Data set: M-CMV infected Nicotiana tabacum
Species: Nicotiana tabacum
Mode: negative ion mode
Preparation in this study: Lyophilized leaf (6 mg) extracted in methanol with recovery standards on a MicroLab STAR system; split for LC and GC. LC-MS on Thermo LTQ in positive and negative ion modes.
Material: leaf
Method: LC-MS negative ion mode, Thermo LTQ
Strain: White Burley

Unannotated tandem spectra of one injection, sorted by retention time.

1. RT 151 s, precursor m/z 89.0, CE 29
Tall:
88.7
Medium:
87.9

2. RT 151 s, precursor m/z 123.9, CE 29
Tall:
61.8 79.6
Medium:
123.9
Short:
91.8 103.8 105.0

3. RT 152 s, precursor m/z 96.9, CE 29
Tall:
96.7
Short:
52.8

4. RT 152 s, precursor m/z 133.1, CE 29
Tall:
133.0
Short:
132.1

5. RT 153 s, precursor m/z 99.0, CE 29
Tall:
98.7
Short:
54.8

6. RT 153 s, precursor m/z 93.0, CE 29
Tall:
92.7
Short:
73.0 73.9 91.0

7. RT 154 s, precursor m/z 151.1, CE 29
Tall:
151.0
Medium:
122.0 130.9 133.0 135.8
Short:
70.8 88.8 92.0 98.8 99.8 100.9 106.6 107.9 108.7 112.9 118.9 122.8 124.1 131.8 133.8

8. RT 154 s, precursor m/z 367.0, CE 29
Tall:
190.9
Short:
191.9 192.8

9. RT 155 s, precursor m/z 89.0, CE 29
Tall:
88.8
Short:
71.0

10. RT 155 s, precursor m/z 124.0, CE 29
Tall:
61.6 79.7 124.0
Short:
79.0 91.9 92.9 103.9 104.9

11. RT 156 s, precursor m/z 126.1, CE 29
Tall:
126.0
Medium:
125.0

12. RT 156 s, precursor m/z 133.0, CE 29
Tall:
132.9
Short:
114.8

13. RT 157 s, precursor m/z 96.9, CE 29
Tall:
96.9
Short:
52.8

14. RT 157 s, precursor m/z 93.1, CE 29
Tall:
92.8
Short:
63.9 72.1 73.1 74.0

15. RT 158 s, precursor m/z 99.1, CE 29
Tall:
54.7

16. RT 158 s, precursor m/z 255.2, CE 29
Tall:
255.3
Medium:
211.1 236.3 237.1
Short:
98.9 127.0 168.2 171.1 197.2 210.1 212.0 213.1 223.0 225.0 227.4 229.1 238.2 239.1 240.1 241.0 241.9 247.0

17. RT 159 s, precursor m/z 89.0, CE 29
Tall:
88.8
Short:
71.0

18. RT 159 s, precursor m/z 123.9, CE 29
Tall:
61.7 79.6
Medium:
123.8
Short:
91.9 93.0 103.7 104.9

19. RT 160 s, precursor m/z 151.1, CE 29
Tall:
150.9
Medium:
122.0 133.0
Short:
50.9 84.8 87.5 88.8 98.9 99.9 100.9 106.1 106.9 118.9 119.8 120.8 123.1 124.0 130.8 131.9 133.9 135.3 135.9

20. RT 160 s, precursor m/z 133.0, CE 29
Tall:
132.9
Short:
114.9

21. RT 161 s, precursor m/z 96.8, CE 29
Tall:
96.8
Short:
52.7

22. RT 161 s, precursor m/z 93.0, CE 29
Tall:
92.8
Short:
91.8

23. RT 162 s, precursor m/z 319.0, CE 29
Tall:
137.9 183.9
Medium:
181.9
Short:
122.9 257.0 275.2 301.0 302.0

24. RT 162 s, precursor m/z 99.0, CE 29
Tall:
98.7
Short:
54.7

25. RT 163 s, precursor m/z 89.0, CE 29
Tall:
88.8
Short:
74.9

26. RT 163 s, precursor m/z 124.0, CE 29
Tall:
61.8 79.6
Medium:
123.7
Short:
91.9 103.8 104.9 105.9

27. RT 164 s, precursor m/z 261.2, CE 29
Tall:
187.0
Medium:
124.9
Short:
125.9 168.9 188.1

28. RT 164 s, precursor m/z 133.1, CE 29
Tall:
132.8
Short:
114.9

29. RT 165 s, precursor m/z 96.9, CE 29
Tall:
96.7
Short:
52.8

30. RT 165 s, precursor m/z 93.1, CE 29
Tall:
92.8
Short:
91.9
